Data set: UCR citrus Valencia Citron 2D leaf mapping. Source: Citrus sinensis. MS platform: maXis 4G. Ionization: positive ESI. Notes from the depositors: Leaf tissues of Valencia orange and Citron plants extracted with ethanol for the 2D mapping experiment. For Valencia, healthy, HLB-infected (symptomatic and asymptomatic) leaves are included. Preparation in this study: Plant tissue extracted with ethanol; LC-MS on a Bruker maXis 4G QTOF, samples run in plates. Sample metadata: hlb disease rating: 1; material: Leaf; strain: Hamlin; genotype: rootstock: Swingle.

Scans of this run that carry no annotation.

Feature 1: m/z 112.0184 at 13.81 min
79.995  5
84.946  3
88.004  34
89.003  10
95.063  6
97.011  100
98.005  20
99.006  7
102.957  3
106.017  27
107.012  10
108.013  5
108.999  5
109.018  18
109.057  3
110.016  28
112.016  7

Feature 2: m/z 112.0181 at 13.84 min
78.998  5
88.003  23
95.069  4
97.010  40
98.006  22
100.017  4
101.007  7
102.960  5
106.015  100
107.011  28
109.023  21
110.015  7
112.022  4

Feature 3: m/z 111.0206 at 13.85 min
78.999  10
88.005  20
97.011  100
98.006  13
106.015  41
106.092  4
109.020  11
111.021  5

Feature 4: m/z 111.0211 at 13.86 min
78.997  15
88.006  31
96.996  20
97.011  96
98.007  41
100.005  8
100.950  8
106.015  100
107.006  21
109.002  12
109.017  12
111.018  10

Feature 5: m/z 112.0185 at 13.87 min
78.996  18
84.057  9
84.994  8
88.004  23
89.003  7
97.010  100
98.008  43
98.983  10
99.008  6
101.114  7
102.089  8
106.015  49
107.012  27
108.924  4
108.936  6
109.017  9
112.017  7

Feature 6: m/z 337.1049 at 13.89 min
82.945  10
91.973  8
139.113  7
168.876  5
190.899  9
218.982  6
222.110  9
236.870  8
267.159  10
268.980  8
276.118  7
278.131  13
294.146  6
294.948  5
296.112  7
296.332  5
309.231  7
337.107  100

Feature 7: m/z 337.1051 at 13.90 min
83.083  7
158.963  7
168.109  7
177.126  5
180.926  16
184.177  10
198.188  7
199.019  6
229.114  7
252.875  11
267.151  11
273.044  8
276.955  9
278.897  7
281.956  8
316.056  6
317.087  8
337.104  100

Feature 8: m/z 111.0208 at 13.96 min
88.004  48
88.103  10
89.002  12
97.009  73
98.012  14
100.013  11
106.015  100
107.014  19
109.016  15
111.021  8

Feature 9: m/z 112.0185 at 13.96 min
83.054  15
84.081  14
88.006  65
89.002  16
97.010  66
98.008  87
98.112  7
100.009  14
106.016  100
107.013  48
112.017  29

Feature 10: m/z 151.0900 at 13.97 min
82.943  23
96.083  14
109.079  21
120.095  31
132.111  24
133.063  16
151.089  100

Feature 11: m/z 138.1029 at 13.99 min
80.947  18
115.968  7
116.974  13
121.084  4
122.082  9
138.104  100

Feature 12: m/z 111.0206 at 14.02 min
87.992  15
88.001  21
89.001  22
97.008  100
97.946  11
98.003  15
102.957  20
106.016  73
107.015  71
109.016  14

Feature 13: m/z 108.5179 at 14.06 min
98.012  100

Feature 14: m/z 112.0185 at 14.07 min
79.910  11
88.004  32
89.003  8
97.010  100
98.007  71
98.903  4
100.014  7
100.090  4
106.014  37
107.012  35
108.878  5
109.022  34
109.893  4
110.015  26
112.016  9

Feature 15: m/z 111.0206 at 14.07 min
79.000  37
88.003  78
89.001  11
97.010  100
98.006  31
100.013  14
106.013  52
107.012  49
109.017  29

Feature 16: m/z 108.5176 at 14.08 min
80.939  59
81.045  100

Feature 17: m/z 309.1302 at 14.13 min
82.947  7
90.963  5
107.967  8
140.051  9
140.904  15
148.127  9
199.123  6
218.894  10
228.880  4
240.969  5
242.051  6
252.226  8
254.002  11
264.995  9
268.307  6
309.132  100

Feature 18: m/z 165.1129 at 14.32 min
76.037  7
83.059  12
89.964  6
93.046  6
123.092  13
124.062  12
124.091  28
125.083  8
133.975  5
137.090  8
147.068  6
147.088  8
149.088  12
150.088  5
163.097  6
165.111  100

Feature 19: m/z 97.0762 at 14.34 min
96.041  10
97.076  100
97.271  5

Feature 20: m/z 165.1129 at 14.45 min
80.948  9
119.975  7
123.084  6
124.085  17
125.078  12
135.969  8
136.061  9
137.098  7
147.074  6
147.096  9
148.090  32
165.110  100

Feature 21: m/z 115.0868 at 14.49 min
100.007  8
115.087  100

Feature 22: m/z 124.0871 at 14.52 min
83.060  1
124.087  100

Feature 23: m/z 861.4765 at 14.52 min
198.965  2
270.987  8
288.998  3
301.208  3
323.202  3
329.029  11
423.273  2
503.298  2
583.192  2
583.253  15
584.249  4
585.248  1
592.266  1
605.234  13
606.246  8
639.498  2
770.718  2
861.477  100

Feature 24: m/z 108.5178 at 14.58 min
108.077  100

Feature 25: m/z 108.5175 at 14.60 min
83.062  17
108.520  100

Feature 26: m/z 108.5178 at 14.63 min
87.004  75
97.009  65
98.013  100
98.884  14
98.950  25
107.011  32

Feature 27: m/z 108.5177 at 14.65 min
87.004  31
87.927  6
88.004  8
89.009  5
95.943  4
96.009  24
97.009  14
98.013  100
99.013  4
99.988  3
106.016  12

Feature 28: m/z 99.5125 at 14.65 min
74.939  3
79.000  4
88.005  60
95.990  2
96.008  3
97.009  100
98.008  11

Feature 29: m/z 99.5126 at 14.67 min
87.004  5
88.004  27
88.024  3
96.008  7
97.010  100
98.008  14

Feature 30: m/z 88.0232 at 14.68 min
79.017  54
86.009  48
88.024  100

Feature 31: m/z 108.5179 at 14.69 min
77.997  6
86.007  9
86.916  3
87.004  100
88.006  5
90.898  4
90.946  3
96.010  71
97.013  5
98.014  32
99.015  2
103.129  2
104.016  3
104.036  8
105.016  8

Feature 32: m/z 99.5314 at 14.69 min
78.000  3
78.999  3
87.006  19
88.005  11
88.023  12
96.011  13
97.009  100
97.046  3
98.008  9

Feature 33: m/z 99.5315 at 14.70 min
74.937  5
79.016  9
87.004  100
88.004  38
88.022  25
90.948  7
95.988  5
96.010  89
97.010  95
97.028  30
98.008  37

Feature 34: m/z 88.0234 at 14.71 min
78.000  100
86.009  83
88.023  66

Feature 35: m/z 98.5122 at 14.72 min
77.999  6
78.998  7
86.005  12
86.031  5
87.005  98
88.003  11
88.023  4
90.947  6
95.011  4
95.897  4
95.988  3
96.009  100
97.011  6

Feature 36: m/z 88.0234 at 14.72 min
77.055  100

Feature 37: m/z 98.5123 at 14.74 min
78.000  11
86.007  6
87.004  91
87.069  2
88.001  2
90.948  9
94.903  2
95.009  5
96.010  100
97.011  4

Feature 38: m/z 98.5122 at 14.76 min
78.001  3
87.004  86
90.948  5
95.011  4
96.009  100
97.010  11

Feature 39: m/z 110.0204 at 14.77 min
77.999  5
86.006  7
87.004  100
95.012  6
96.010  87
97.010  5
98.014  6
99.014  25
99.947  3
105.015  13
106.016  2
110.021  13

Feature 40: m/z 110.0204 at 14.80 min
77.999  7
86.006  4
87.004  100
90.947  2
95.012  3
96.009  78
97.009  5
98.015  5
99.013  16
105.015  11
108.019  3
110.021  9

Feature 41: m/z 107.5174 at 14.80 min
85.006  18
86.007  26
93.000  21
95.013  100
96.013  40
97.005  12
99.003  17
103.998  15
104.014  7
105.960  8

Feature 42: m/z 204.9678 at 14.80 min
84.958  35
86.094  42
96.958  34
116.975  37
125.003  34
128.063  41
128.948  29
154.047  38
161.039  37
163.936  56
172.023  29
180.945  34
181.950  63
186.960  63
189.058  31
192.037  100
194.038  29
201.094  36

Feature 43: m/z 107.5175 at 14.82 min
86.007  100
87.002  6
95.011  45
97.004  11
97.030  9
97.992  9
98.016  10
104.029  11
106.009  8

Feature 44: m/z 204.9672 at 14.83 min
106.996  32
146.956  56
149.986  43
170.043  30
170.918  43
172.035  47
177.975  44
178.052  31
181.013  32
181.038  38
181.922  38
181.955  42
181.981  31
186.955  59
190.070  77
192.039  100
192.167  42
199.945  39

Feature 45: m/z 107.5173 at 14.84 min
85.864  23
86.004  100
95.011  38
96.010  21
97.007  28
99.014  32

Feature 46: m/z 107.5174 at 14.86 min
77.001  31
86.006  100
88.934  42
88.952  87
95.013  83
97.952  48
98.012  33
104.017  52

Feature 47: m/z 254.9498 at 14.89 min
84.958  10
143.063  11
169.934  32
183.918  17
186.937  18
201.922  11
202.968  17
212.962  9
213.921  100
215.935  12
219.074  12
221.066  14
222.926  14
226.953  9
231.939  35
234.939  9
250.941  32
254.953  42

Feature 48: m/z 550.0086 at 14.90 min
115.959  27
133.970  26
134.976  4
166.026  4
245.938  4
247.933  8
256.969  4
411.916  4
431.955  5
454.934  5
495.273  5
509.183  4
525.993  10
526.499  5
526.994  100
527.494  27
537.000  6
538.503  12

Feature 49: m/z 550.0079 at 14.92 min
115.961  20
131.974  4
133.971  32
155.983  5
175.990  5
468.292  4
505.075  4
517.666  4
525.988  4
526.856  5
526.994  100
527.497  30
527.999  11
536.992  11
538.501  11
539.000  5
539.522  5
543.958  4

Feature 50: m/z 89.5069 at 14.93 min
78.000  4
86.006  3
87.004  100

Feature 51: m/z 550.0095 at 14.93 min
115.960  12
133.969  13
151.982  7
266.934  4
411.935  3
453.908  5
466.281  3
472.833  3
495.721  3
507.745  4
526.001  14
526.989  100
527.433  4
527.490  17
527.996  7
528.506  4
536.994  9
538.498  8

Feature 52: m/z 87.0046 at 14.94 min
84.960  22
87.004  100

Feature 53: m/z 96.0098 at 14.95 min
77.999  6
78.995  4
87.005  100
88.006  5
90.947  3
93.929  4
96.010  34

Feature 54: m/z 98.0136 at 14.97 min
82.996  4
86.007  22
86.935  3
87.004  100
88.002  2
89.982  3
90.949  10
95.013  13
96.010  56
96.119  4

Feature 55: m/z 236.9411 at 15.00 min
76.970  6
132.904  7
161.912  9
167.915  8
169.936  26
186.938  12
191.945  7
193.975  7
201.920  14
203.937  19
204.951  16
209.960  7
211.935  16
213.923  100
215.904  10
218.135  7
219.936  7
231.933  36

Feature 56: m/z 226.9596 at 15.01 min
90.952  19
91.051  24
97.967  23
114.971  21
115.052  14
119.950  16
120.952  14
128.950  12
136.952  29
145.932  29
147.046  12
156.973  17
163.942  62
181.952  100
186.955  42
203.939  13
204.968  35
213.056  27
